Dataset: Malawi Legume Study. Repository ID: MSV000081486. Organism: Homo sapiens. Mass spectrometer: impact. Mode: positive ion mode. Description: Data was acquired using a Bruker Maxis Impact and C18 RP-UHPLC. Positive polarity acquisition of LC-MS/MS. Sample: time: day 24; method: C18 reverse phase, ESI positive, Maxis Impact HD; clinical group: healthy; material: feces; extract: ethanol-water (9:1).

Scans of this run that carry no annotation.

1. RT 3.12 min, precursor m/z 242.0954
[242.0953, 1.00]
[137.0594, 0.37]
[138.0639, 0.14]
[160.9926, 0.12]
[197.0105, 0.12]
[229.0929, 0.11]
[215.0223, 0.10]
[165.0406, 0.06]
[229.0394, 0.06]
[234.0832, 0.06]
[194.0570, 0.05]
[208.0840, 0.05]
[186.0414, 0.05]
[178.9989, 0.05]
[211.0758, 0.04]
[201.0150, 0.04]
[238.0132, 0.04]
[122.0367, 0.04]
[177.0573, 0.04]
[146.0377, 0.04]
[188.0566, 0.04]
[113.0827, 0.04]
[182.0708, 0.03]
[189.1393, 0.03]
[150.0670, 0.03]
[174.0922, 0.03]
[195.0386, 0.03]

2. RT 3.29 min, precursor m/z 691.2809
[691.2838, 1.00]
[674.1807, 0.15]
[654.5359, 0.14]
[465.2009, 0.12]
[673.3672, 0.12]
[688.9263, 0.12]
[136.1271, 0.12]
[610.7592, 0.11]
[156.0143, 0.10]
[343.1146, 0.10]
[139.0480, 0.10]
[541.9108, 0.10]
[688.0356, 0.10]
[358.1168, 0.09]
[538.1375, 0.09]
[600.7424, 0.09]
[285.1373, 0.09]
[554.0836, 0.09]
[652.0677, 0.09]
[664.3828, 0.09]
[689.1132, 0.09]
[400.0357, 0.09]
[413.1752, 0.09]
[431.4808, 0.09]
[604.9131, 0.09]
[614.9908, 0.09]
[622.0194, 0.09]
[464.5465, 0.08]
[486.5663, 0.08]
[581.1009, 0.08]
[280.9447, 0.08]
[515.1289, 0.08]
[522.5751, 0.08]
[587.9299, 0.08]
[266.0678, 0.08]
[292.1479, 0.08]

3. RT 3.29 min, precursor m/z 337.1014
[337.1059, 1.00]
[303.1350, 0.21]
[257.1286, 0.18]
[335.1717, 0.13]
[304.1300, 0.09]
[229.1355, 0.09]
[289.1288, 0.08]
[285.1192, 0.08]
[331.2211, 0.07]
[221.9952, 0.07]
[222.8326, 0.07]
[225.0416, 0.07]
[228.1048, 0.07]
[279.0787, 0.07]
[198.1003, 0.07]
[230.1178, 0.07]
[286.1295, 0.07]
[180.0197, 0.06]
[172.1003, 0.06]
[228.0807, 0.06]
[298.3449, 0.06]
[122.0279, 0.06]
[179.0549, 0.06]
[325.0209, 0.06]
[220.0966, 0.06]
[243.1153, 0.06]
[257.0943, 0.06]
[176.0942, 0.05]
[125.9920, 0.05]
[205.0662, 0.05]
[163.0819, 0.05]
[184.0801, 0.05]
[201.1589, 0.05]
[229.0921, 0.05]
[253.0075, 0.05]
[199.0872, 0.05]

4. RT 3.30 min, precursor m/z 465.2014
[465.2057, 1.00]
[344.1733, 0.29]
[285.1648, 0.15]
[343.1669, 0.13]
[344.0505, 0.10]
[403.0780, 0.09]
[209.1421, 0.08]
[120.0833, 0.08]
[454.7905, 0.07]
[343.3581, 0.07]
[357.2120, 0.07]
[419.1016, 0.07]
[145.0570, 0.07]
[453.0894, 0.07]
[331.7448, 0.06]
[357.1023, 0.06]
[286.9522, 0.06]
[146.8257, 0.06]
[214.0542, 0.06]
[388.0711, 0.06]
[203.0787, 0.05]
[377.1196, 0.05]
[424.9850, 0.05]
[257.0602, 0.05]
[305.0798, 0.05]
[377.4503, 0.05]
[400.0220, 0.05]
[423.9953, 0.05]
[133.0704, 0.05]
[215.9952, 0.05]
[264.1422, 0.05]
[143.0023, 0.05]
[375.0650, 0.05]
[423.0444, 0.05]
[192.0737, 0.05]
[267.1458, 0.05]

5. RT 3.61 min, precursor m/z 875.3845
[875.3888, 1.00]
[597.2130, 0.06]
[756.1335, 0.06]
[555.8156, 0.05]
[614.0774, 0.05]
[683.9420, 0.05]
[275.9838, 0.05]
[460.1474, 0.05]
[272.1306, 0.05]
[432.1142, 0.05]
[627.0712, 0.05]
[681.9531, 0.05]
[223.0976, 0.05]
[542.7250, 0.05]
[562.7006, 0.05]
[439.5186, 0.04]
[649.6973, 0.04]
[654.9026, 0.04]
[704.2038, 0.04]
[713.9047, 0.04]
[636.5009, 0.04]
[763.9700, 0.04]
[859.3452, 0.04]
[250.1706, 0.04]
[351.0836, 0.04]
[542.1149, 0.04]
[673.4399, 0.04]
[482.0089, 0.04]
[528.8271, 0.04]
[604.5565, 0.04]
[801.3331, 0.04]
[233.1255, 0.04]
[367.1087, 0.04]
[429.1040, 0.04]
[525.9607, 0.04]
[586.1942, 0.04]

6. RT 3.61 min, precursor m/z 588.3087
[343.1667, 1.00]
[344.1703, 0.14]
[466.2349, 0.05]
[467.2411, 0.04]
[164.0706, 0.04]
[211.1246, 0.03]

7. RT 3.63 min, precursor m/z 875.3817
[875.3913, 1.00]
[739.0956, 0.11]
[287.0955, 0.07]
[524.5900, 0.07]
[343.1590, 0.07]
[705.8828, 0.07]
[177.0614, 0.06]
[504.1896, 0.06]
[569.2896, 0.06]
[843.2638, 0.06]
[499.9558, 0.06]
[412.9131, 0.06]
[387.2445, 0.06]
[597.2194, 0.06]
[608.0498, 0.06]
[329.1645, 0.05]
[601.0038, 0.05]
[701.2861, 0.05]
[851.2097, 0.05]
[522.4539, 0.05]
[669.4731, 0.05]
[529.5930, 0.05]
[570.5032, 0.05]
[589.2527, 0.05]
[598.0347, 0.05]
[617.2170, 0.05]
[415.2015, 0.05]
[459.4088, 0.05]
[699.0382, 0.05]
[754.3568, 0.05]
[766.1376, 0.05]
[727.6091, 0.05]
[299.1322, 0.04]
[345.0824, 0.04]
[573.0565, 0.04]
[612.1483, 0.04]

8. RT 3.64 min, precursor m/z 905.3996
[905.3925, 1.00]
[597.2121, 0.05]
[598.2191, 0.04]
[267.1750, 0.03]
[532.1852, 0.02]
[599.2414, 0.02]
[659.7562, 0.02]
[889.3358, 0.02]
[449.0971, 0.02]
[351.0913, 0.02]
[877.3311, 0.02]
[489.2028, 0.02]
[639.2216, 0.02]
[695.0585, 0.02]
[487.9180, 0.02]
[584.8151, 0.02]
[762.1932, 0.02]
[809.1395, 0.02]
[678.0658, 0.02]
[847.3511, 0.02]
[611.2483, 0.02]
[627.4335, 0.02]
[783.4924, 0.02]
[336.0665, 0.02]
[479.9223, 0.02]
[560.2875, 0.02]
[788.3027, 0.02]
[891.0969, 0.02]
[420.1594, 0.02]
[517.6205, 0.02]
[614.6344, 0.02]
[696.2745, 0.02]
[724.8098, 0.02]
[896.9703, 0.02]
[901.4288, 0.02]
[123.1188, 0.02]

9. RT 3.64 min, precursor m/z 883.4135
[323.0942, 1.00]
[617.2547, 0.85]
[439.1884, 0.66]
[883.4059, 0.54]
[298.1111, 0.32]
[422.1628, 0.23]
[324.0947, 0.23]
[618.2542, 0.22]
[263.0702, 0.18]
[440.1937, 0.15]
[590.2535, 0.13]
[256.0544, 0.11]
[312.9822, 0.08]
[291.0721, 0.08]
[589.2477, 0.08]
[250.1414, 0.08]
[297.1001, 0.08]
[439.2902, 0.08]
[299.1373, 0.07]
[425.0397, 0.07]
[201.0569, 0.07]
[315.1288, 0.07]
[297.2104, 0.07]
[423.1644, 0.07]
[384.7425, 0.06]
[424.1628, 0.06]
[647.2663, 0.06]
[785.6148, 0.06]
[271.0039, 0.06]
[421.1712, 0.06]
[355.2065, 0.06]
[412.9689, 0.06]
[179.0722, 0.05]
[690.2944, 0.05]
[849.9335, 0.05]
[367.1344, 0.05]

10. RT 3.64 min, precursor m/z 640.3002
[640.2984, 1.00]
[563.1442, 0.09]
[277.2095, 0.08]
[319.9753, 0.08]
[542.5737, 0.08]
[253.1482, 0.07]
[268.0072, 0.07]
[384.8368, 0.07]
[218.8733, 0.07]
[567.3914, 0.07]
[409.0042, 0.06]
[593.3264, 0.06]
[237.0219, 0.06]
[314.8718, 0.06]
[590.6291, 0.06]
[177.0905, 0.06]
[380.0660, 0.06]
[564.2520, 0.06]
[456.7728, 0.06]
[544.1121, 0.06]
[237.1666, 0.05]
[241.1399, 0.05]
[419.1590, 0.05]
[591.3423, 0.05]
[541.5027, 0.05]
[600.7753, 0.05]
[216.0318, 0.05]
[311.1169, 0.05]
[357.1364, 0.05]
[483.1053, 0.05]
[254.1481, 0.05]
[266.9355, 0.05]
[339.0825, 0.05]
[382.8197, 0.05]
[110.0707, 0.05]
[196.0277, 0.05]

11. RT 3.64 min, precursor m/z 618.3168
[540.0063, 1.00]
[472.2820, 0.74]
[247.9345, 0.45]
[618.3207, 0.36]
[245.9388, 0.34]
[393.9747, 0.34]
[287.9455, 0.32]
[331.9572, 0.30]
[206.1200, 0.27]
[477.9950, 0.26]
[558.0127, 0.26]
[413.9717, 0.25]
[206.1071, 0.24]
[277.1957, 0.23]
[246.9208, 0.21]
[269.9386, 0.20]
[351.9552, 0.20]
[186.9630, 0.20]
[244.9247, 0.20]
[349.9677, 0.19]
[473.2901, 0.17]
[311.9464, 0.16]
[475.9933, 0.15]
[411.9824, 0.15]
[243.9348, 0.15]
[274.9307, 0.15]
[289.9425, 0.14]
[375.9574, 0.14]
[147.0430, 0.14]
[227.9230, 0.14]
[232.9213, 0.13]
[268.9243, 0.13]
[454.2671, 0.13]
[241.9474, 0.13]
[465.2040, 0.13]
[125.9877, 0.12]

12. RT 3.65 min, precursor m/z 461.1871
[461.1845, 1.00]
[126.0247, 0.15]
[393.1556, 0.09]
[330.0023, 0.08]
[375.6794, 0.08]
[363.1599, 0.08]
[293.2756, 0.07]
[438.0721, 0.07]
[130.0483, 0.07]
[413.0210, 0.07]
[225.0839, 0.07]
[342.2006, 0.07]
[379.1534, 0.07]
[394.1453, 0.07]
[236.0592, 0.06]
[277.8681, 0.06]
[391.1416, 0.06]
[274.1286, 0.06]
[438.1403, 0.06]
[250.0740, 0.06]
[290.0893, 0.06]
[332.0107, 0.06]
[266.0891, 0.06]
[406.0707, 0.06]
[422.1806, 0.06]
[444.5173, 0.06]
[453.1175, 0.06]
[251.1511, 0.05]
[161.1368, 0.05]
[220.8580, 0.05]
[320.1466, 0.05]
[442.2921, 0.05]
[121.0652, 0.05]
[145.0190, 0.05]
[194.0811, 0.05]
[227.1185, 0.05]

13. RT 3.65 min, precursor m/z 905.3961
[905.3983, 1.00]
[597.2135, 0.05]
[611.2324, 0.02]
[598.2298, 0.02]
[560.2297, 0.02]
[158.0732, 0.02]
[389.1420, 0.01]
[733.9110, 0.01]
[655.1816, 0.01]
[720.9948, 0.01]
[903.3855, 0.01]
[372.6532, 0.01]
[489.2011, 0.01]
[498.8252, 0.01]
[708.8848, 0.01]
[741.2833, 0.01]
[805.0583, 0.01]
[460.3545, 0.01]
[686.2542, 0.01]
[395.2230, 0.01]
[736.3732, 0.01]
[174.0542, 0.01]
[345.0663, 0.01]
[462.1808, 0.01]
[567.1609, 0.01]
[840.9218, 0.01]
[889.3538, 0.01]
[247.1244, 0.01]
[478.9765, 0.01]
[566.5903, 0.01]
[573.6957, 0.01]
[697.1563, 0.01]
[903.1215, 0.01]
[580.2022, 0.01]
[740.3239, 0.01]
[191.0676, 0.01]

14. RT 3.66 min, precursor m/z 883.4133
[323.0925, 1.00]
[617.2505, 0.41]
[883.4091, 0.28]
[618.2620, 0.27]
[422.1620, 0.20]
[439.1920, 0.20]
[256.0581, 0.19]
[263.0709, 0.16]
[324.0970, 0.15]
[201.0554, 0.14]
[137.0610, 0.13]
[394.1686, 0.11]
[250.1472, 0.10]
[494.1954, 0.10]
[421.1752, 0.08]
[423.1675, 0.07]
[460.3250, 0.07]
[570.1399, 0.07]
[742.0037, 0.07]
[671.6980, 0.07]
[265.0865, 0.06]
[663.1150, 0.06]
[291.0649, 0.06]
[308.0510, 0.06]
[342.1372, 0.06]
[538.1578, 0.06]
[873.7412, 0.06]
[236.1926, 0.06]
[619.2515, 0.06]
[182.0545, 0.05]
[440.1935, 0.05]
[589.2740, 0.05]
[758.1547, 0.05]
[315.1300, 0.05]
[590.2638, 0.05]
[687.5721, 0.05]

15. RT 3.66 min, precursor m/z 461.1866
[461.1867, 1.00]
[277.2233, 0.16]
[324.1471, 0.16]
[339.2740, 0.15]
[323.0953, 0.15]
[442.2778, 0.14]
[367.2610, 0.12]
[304.1897, 0.12]
[197.0162, 0.12]
[215.1795, 0.12]
[379.1066, 0.11]
[425.9519, 0.11]
[262.8369, 0.10]
[86.0995, 0.10]
[424.6617, 0.10]
[384.1459, 0.09]
[290.1160, 0.09]
[436.0392, 0.09]
[197.1237, 0.09]
[439.5190, 0.09]
[210.1119, 0.08]
[287.2071, 0.08]
[424.7893, 0.08]
[163.1472, 0.08]
[372.1579, 0.08]
[180.0997, 0.08]
[232.9199, 0.08]
[235.0466, 0.08]
[375.6636, 0.08]
[424.1819, 0.08]
[189.1212, 0.07]
[230.0462, 0.07]
[252.0231, 0.07]
[267.0431, 0.07]
[388.8922, 0.07]
[137.0427, 0.07]

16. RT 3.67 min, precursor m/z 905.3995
[905.3969, 1.00]
[903.3816, 0.12]
[889.3732, 0.07]
[177.0586, 0.06]
[827.3315, 0.04]
[567.7056, 0.04]
[162.0590, 0.04]
[597.2091, 0.04]
[331.0619, 0.04]
[650.6254, 0.04]
[729.7536, 0.04]
[430.1031, 0.03]
[499.2036, 0.03]
[734.6169, 0.03]
[446.2912, 0.03]
[598.2390, 0.03]
[473.1906, 0.03]
[559.2024, 0.03]
[647.5380, 0.03]
[654.3577, 0.03]
[705.0908, 0.03]
[707.0309, 0.03]
[768.2573, 0.03]
[150.0223, 0.03]
[448.2701, 0.03]
[507.8566, 0.03]
[739.1548, 0.03]
[883.4003, 0.03]
[247.0671, 0.03]
[537.9705, 0.03]
[560.2191, 0.03]
[610.1467, 0.03]
[897.4497, 0.03]
[441.2139, 0.03]
[758.6851, 0.03]
[799.5769, 0.03]

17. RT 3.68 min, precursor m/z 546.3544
[546.3607, 1.00]
[544.2037, 0.18]
[432.2447, 0.15]
[373.0566, 0.15]
[507.3309, 0.13]
[522.0146, 0.13]
[510.3350, 0.12]
[523.0448, 0.12]
[255.0753, 0.11]
[380.0908, 0.11]
[291.0552, 0.11]
[362.1979, 0.11]
[420.1302, 0.11]
[315.2074, 0.10]
[433.3328, 0.10]
[544.7455, 0.10]
[167.0680, 0.10]
[140.0675, 0.10]
[407.7326, 0.10]
[464.1789, 0.10]
[510.3050, 0.10]
[241.0444, 0.09]
[327.0089, 0.09]
[358.1885, 0.09]
[403.6536, 0.09]
[468.1725, 0.09]
[147.0490, 0.09]
[167.0499, 0.09]
[237.1390, 0.09]
[381.1090, 0.09]
[544.3125, 0.09]
[83.0871, 0.09]
[127.0284, 0.09]
[201.1351, 0.09]
[287.0536, 0.09]
[399.8259, 0.09]

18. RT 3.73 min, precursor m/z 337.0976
[324.1459, 1.00]
[86.0974, 0.61]
[317.0967, 0.56]
[223.0800, 0.45]
[322.0847, 0.43]
[180.1047, 0.41]
[125.0870, 0.40]
[219.1353, 0.40]
[277.9267, 0.40]
[321.1461, 0.40]
[206.1550, 0.39]
[227.1404, 0.39]
[246.1094, 0.36]
[318.1866, 0.36]
[80.9445, 0.35]
[136.0128, 0.33]
[306.1225, 0.33]
[313.1540, 0.33]
[212.0025, 0.32]
[286.9455, 0.32]
[306.9022, 0.31]
[314.2001, 0.31]
[222.1320, 0.29]
[329.1754, 0.29]
[103.9937, 0.28]
[109.1021, 0.28]
[123.0409, 0.28]
[162.0883, 0.28]
[203.8894, 0.28]
[288.8543, 0.28]
[313.8621, 0.28]
[314.8851, 0.27]
[126.0420, 0.25]
[271.1268, 0.25]
[314.9478, 0.25]

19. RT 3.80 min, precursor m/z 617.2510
[617.2529, 1.00]
[201.0580, 0.32]
[245.9361, 0.24]
[439.1880, 0.23]
[256.0600, 0.21]
[540.0089, 0.16]
[558.0322, 0.15]
[455.9933, 0.12]
[315.1353, 0.12]
[393.9738, 0.12]
[254.9224, 0.11]
[298.1126, 0.11]
[475.9975, 0.11]
[243.9431, 0.11]
[323.0934, 0.10]
[289.9402, 0.10]
[351.9611, 0.09]
[267.9412, 0.09]
[244.9278, 0.09]
[415.9750, 0.09]
[247.9355, 0.08]
[493.1981, 0.08]
[168.9746, 0.07]
[373.9691, 0.07]
[137.0631, 0.07]
[331.9558, 0.07]
[391.9687, 0.06]
[285.9564, 0.06]
[291.9411, 0.06]
[299.1240, 0.06]
[227.9270, 0.06]
[433.8643, 0.06]
[332.9345, 0.06]
[276.1549, 0.05]
[307.9592, 0.05]
[494.1900, 0.05]

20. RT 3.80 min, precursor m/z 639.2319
[639.2343, 1.00]
[637.2272, 0.13]
[387.1926, 0.12]
[378.1313, 0.10]
[412.9679, 0.10]
[587.3072, 0.10]
[554.2585, 0.09]
[327.1478, 0.09]
[608.8813, 0.09]
[457.0545, 0.08]
[483.2046, 0.08]
[489.3250, 0.08]
[460.0417, 0.08]
[123.0477, 0.08]
[388.9892, 0.08]
[525.4449, 0.08]
[590.5979, 0.08]
[181.1099, 0.08]
[353.0491, 0.08]
[444.0084, 0.07]
[435.6694, 0.07]
[498.1966, 0.07]
[446.8880, 0.07]
[483.3190, 0.07]
[525.1722, 0.07]
[572.2467, 0.07]
[213.1384, 0.07]
[229.9795, 0.07]
[463.2386, 0.07]
[541.1685, 0.07]
[177.0565, 0.06]
[240.0986, 0.06]
[322.1126, 0.06]
[366.8790, 0.06]
[447.5212, 0.06]
[266.0330, 0.06]

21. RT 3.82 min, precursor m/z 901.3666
[901.3601, 1.00]
[899.3469, 0.19]
[177.0508, 0.13]
[233.0856, 0.12]
[581.2526, 0.12]
[595.2045, 0.11]
[898.4036, 0.11]
[558.4224, 0.11]
[563.7200, 0.10]
[632.3546, 0.10]
[461.1953, 0.10]
[500.2812, 0.10]
[822.2554, 0.10]
[120.0804, 0.09]
[531.0180, 0.09]
[609.7191, 0.09]
[649.2155, 0.09]
[700.3871, 0.09]
[890.8695, 0.09]
[138.0592, 0.09]
[194.9564, 0.08]
[324.0994, 0.08]
[596.2098, 0.08]
[412.7216, 0.08]
[705.4222, 0.08]
[377.1747, 0.08]
[562.1459, 0.08]
[242.0085, 0.07]
[293.0897, 0.07]
[421.2270, 0.07]
[580.6425, 0.07]
[656.0203, 0.07]
[675.0864, 0.07]
[246.1308, 0.07]
[456.5192, 0.07]
[577.2064, 0.07]

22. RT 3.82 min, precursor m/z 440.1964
[177.0543, 1.00]
[145.0286, 0.22]
[265.1565, 0.16]
[192.1303, 0.15]
[437.2202, 0.14]
[398.1969, 0.13]
[323.0939, 0.12]
[348.2709, 0.12]
[391.0019, 0.12]
[161.0998, 0.12]
[156.9984, 0.11]
[437.1618, 0.11]
[133.0889, 0.10]
[242.0404, 0.10]
[361.1991, 0.10]
[363.8837, 0.10]
[174.0228, 0.10]
[180.1038, 0.09]
[289.1060, 0.09]
[403.1166, 0.09]
[237.0968, 0.09]
[297.1211, 0.09]
[352.1005, 0.09]
[392.1326, 0.09]
[407.0808, 0.09]
[139.0820, 0.09]
[247.0253, 0.09]
[327.1003, 0.09]
[173.9993, 0.08]
[205.1180, 0.08]
[256.0515, 0.08]
[289.1651, 0.08]
[343.9247, 0.08]
[401.3131, 0.08]
[308.0580, 0.08]
[324.9670, 0.08]

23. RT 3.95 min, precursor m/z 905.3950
[905.3985, 1.00]
[639.2263, 0.07]
[521.8724, 0.05]
[287.1750, 0.05]
[613.2587, 0.04]
[801.2421, 0.04]
[875.3398, 0.04]
[513.1699, 0.04]
[878.4131, 0.04]
[448.2553, 0.04]
[531.1224, 0.04]
[563.6263, 0.04]
[412.1498, 0.03]
[493.1093, 0.03]
[670.2726, 0.03]
[725.9076, 0.03]
[431.1882, 0.03]
[533.6078, 0.03]
[617.3511, 0.03]
[535.2915, 0.03]
[801.8552, 0.03]
[337.1464, 0.03]
[668.2976, 0.03]
[746.2183, 0.03]
[186.1759, 0.03]
[432.1340, 0.03]
[507.1247, 0.03]
[522.8242, 0.03]
[641.1631, 0.03]
[697.0955, 0.03]
[726.5312, 0.03]
[897.4129, 0.03]
[291.0965, 0.03]
[442.0483, 0.03]
[484.2707, 0.03]
[561.2197, 0.03]

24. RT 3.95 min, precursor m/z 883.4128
[883.4218, 1.00]
[351.0887, 0.84]
[293.1523, 0.55]
[137.0609, 0.52]
[325.1046, 0.49]
[323.0933, 0.47]
[267.1735, 0.45]
[352.0877, 0.43]
[591.2733, 0.23]
[355.2496, 0.20]
[293.1248, 0.20]
[307.0954, 0.20]
[617.2530, 0.19]
[205.0686, 0.17]
[115.0933, 0.16]
[265.0840, 0.16]
[138.0614, 0.15]
[383.2103, 0.15]
[319.0638, 0.14]
[356.2659, 0.13]
[599.2186, 0.13]
[650.1501, 0.13]
[526.4718, 0.13]
[308.0762, 0.12]
[294.1464, 0.12]
[733.8137, 0.12]
[757.0634, 0.12]
[575.3581, 0.11]
[722.8467, 0.11]
[881.3870, 0.11]
[414.3236, 0.11]
[608.6802, 0.11]
[308.0996, 0.11]
[512.0976, 0.11]
[238.0012, 0.10]
[597.2707, 0.10]

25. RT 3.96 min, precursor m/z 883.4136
[883.4156, 1.00]
[137.0598, 0.42]
[351.0883, 0.28]
[293.1514, 0.24]
[325.1087, 0.23]
[267.1716, 0.21]
[465.1998, 0.17]
[880.2309, 0.11]
[723.3943, 0.10]
[352.0852, 0.10]
[519.9437, 0.09]
[439.1860, 0.09]
[591.2504, 0.09]
[693.3042, 0.09]
[250.1428, 0.08]
[402.2085, 0.08]
[307.0921, 0.08]
[702.6846, 0.08]
[263.0760, 0.07]
[480.1537, 0.07]
[716.2155, 0.07]
[115.0913, 0.07]
[732.1278, 0.07]
[374.9359, 0.07]
[431.1591, 0.07]
[437.1768, 0.07]
[766.4846, 0.07]
[687.6293, 0.07]
[706.3733, 0.07]
[859.7144, 0.07]
[299.0503, 0.06]
[574.0453, 0.06]
[206.0743, 0.06]
[233.0620, 0.06]
[239.1684, 0.06]
[529.1370, 0.06]

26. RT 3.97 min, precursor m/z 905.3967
[905.3936, 1.00]
[903.3893, 0.13]
[467.2100, 0.11]
[425.8421, 0.11]
[642.9391, 0.10]
[462.2031, 0.10]
[337.0620, 0.09]
[789.0233, 0.09]
[664.2318, 0.09]
[521.5356, 0.09]
[694.6606, 0.08]
[576.2363, 0.08]
[588.6422, 0.08]
[635.1495, 0.08]
[748.1708, 0.08]
[358.0958, 0.08]
[598.6607, 0.08]
[403.1249, 0.07]
[545.2018, 0.07]
[624.2063, 0.07]
[759.3251, 0.07]
[768.4028, 0.07]
[229.0689, 0.07]
[366.8726, 0.07]
[454.2408, 0.07]
[551.0955, 0.07]
[672.1740, 0.07]
[833.6014, 0.07]
[520.5278, 0.07]
[521.6548, 0.07]
[215.0829, 0.06]
[542.4662, 0.06]
[565.1187, 0.06]
[639.2286, 0.06]
[651.1517, 0.06]
[737.2360, 0.06]

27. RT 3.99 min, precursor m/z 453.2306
[355.2656, 1.00]
[213.1642, 0.23]
[356.2659, 0.21]
[337.2554, 0.15]
[450.3577, 0.15]
[373.2502, 0.14]
[338.2575, 0.14]
[245.1570, 0.13]
[237.1630, 0.10]
[131.0883, 0.08]
[134.1057, 0.08]
[247.1692, 0.08]
[439.4428, 0.08]
[175.1421, 0.08]
[140.0751, 0.07]
[297.0925, 0.07]
[140.9964, 0.07]
[302.1285, 0.07]
[368.1212, 0.07]
[147.1105, 0.06]
[182.0107, 0.06]
[394.2591, 0.06]
[401.2984, 0.06]
[142.0823, 0.06]
[431.9768, 0.06]
[350.0856, 0.06]
[446.4648, 0.06]
[228.0683, 0.06]
[229.2101, 0.06]
[397.3807, 0.06]
[181.0456, 0.06]
[247.1161, 0.06]
[159.0765, 0.05]
[287.1992, 0.05]
[303.1037, 0.05]
[398.1385, 0.05]

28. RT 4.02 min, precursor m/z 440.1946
[177.0555, 1.00]
[351.0897, 0.31]
[353.1808, 0.18]
[323.0915, 0.17]
[145.0322, 0.13]
[325.1064, 0.11]
[234.0626, 0.11]
[324.0942, 0.10]
[178.0586, 0.09]
[397.8322, 0.09]
[412.1246, 0.09]
[135.0786, 0.08]
[174.0361, 0.08]
[338.6653, 0.07]
[405.1043, 0.07]
[142.0265, 0.07]
[233.0571, 0.07]
[329.6574, 0.07]
[359.2656, 0.07]
[379.8575, 0.07]
[221.0150, 0.07]
[293.1480, 0.07]
[119.0846, 0.07]
[179.0627, 0.07]
[253.0750, 0.07]
[309.0767, 0.07]
[342.3925, 0.07]
[361.1968, 0.07]
[400.1404, 0.07]
[176.8550, 0.06]
[187.1015, 0.06]
[198.0856, 0.06]
[286.1066, 0.06]
[319.3809, 0.06]
[431.0362, 0.06]
[201.1678, 0.06]

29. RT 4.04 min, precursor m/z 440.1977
[177.0561, 1.00]
[145.0294, 0.26]
[351.0926, 0.20]
[289.1123, 0.12]
[277.0808, 0.11]
[321.0711, 0.11]
[125.0828, 0.10]
[137.0623, 0.09]
[224.0912, 0.09]
[352.2907, 0.09]
[89.1045, 0.08]
[145.1120, 0.08]
[395.9435, 0.08]
[217.1704, 0.08]
[323.1103, 0.07]
[350.0481, 0.07]
[370.1287, 0.07]
[319.0599, 0.07]
[355.2572, 0.07]
[120.0755, 0.07]
[140.0708, 0.07]
[173.0558, 0.07]
[239.0231, 0.06]
[308.0764, 0.06]
[401.0500, 0.06]
[117.0320, 0.06]
[409.2311, 0.06]
[164.0487, 0.06]
[260.1199, 0.06]
[299.1380, 0.06]
[319.1971, 0.06]
[163.0184, 0.06]
[222.9229, 0.06]
[250.9419, 0.06]
[394.9640, 0.06]
[198.1199, 0.06]

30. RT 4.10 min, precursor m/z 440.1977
[177.0550, 1.00]
[145.0286, 0.21]
[325.1059, 0.19]
[149.0609, 0.10]
[291.1380, 0.09]
[178.0594, 0.08]
[351.0919, 0.07]
[265.0911, 0.06]
[308.0990, 0.06]
[258.1460, 0.05]
[124.0803, 0.05]
[307.0894, 0.05]
[326.1086, 0.05]
[294.2072, 0.04]
[390.2110, 0.04]
[115.0814, 0.04]
[266.1004, 0.04]
[374.1903, 0.04]
[122.0642, 0.04]
[352.0241, 0.04]
[396.1830, 0.04]
[117.0301, 0.04]
[237.0934, 0.04]
[422.1085, 0.04]
[422.2389, 0.04]
[170.1145, 0.04]
[400.0771, 0.04]
[99.0418, 0.04]
[297.0912, 0.04]
[315.0120, 0.04]
[383.0901, 0.04]
[147.0570, 0.04]
[308.0448, 0.04]
[227.0311, 0.03]
[231.1407, 0.03]
[136.0446, 0.03]
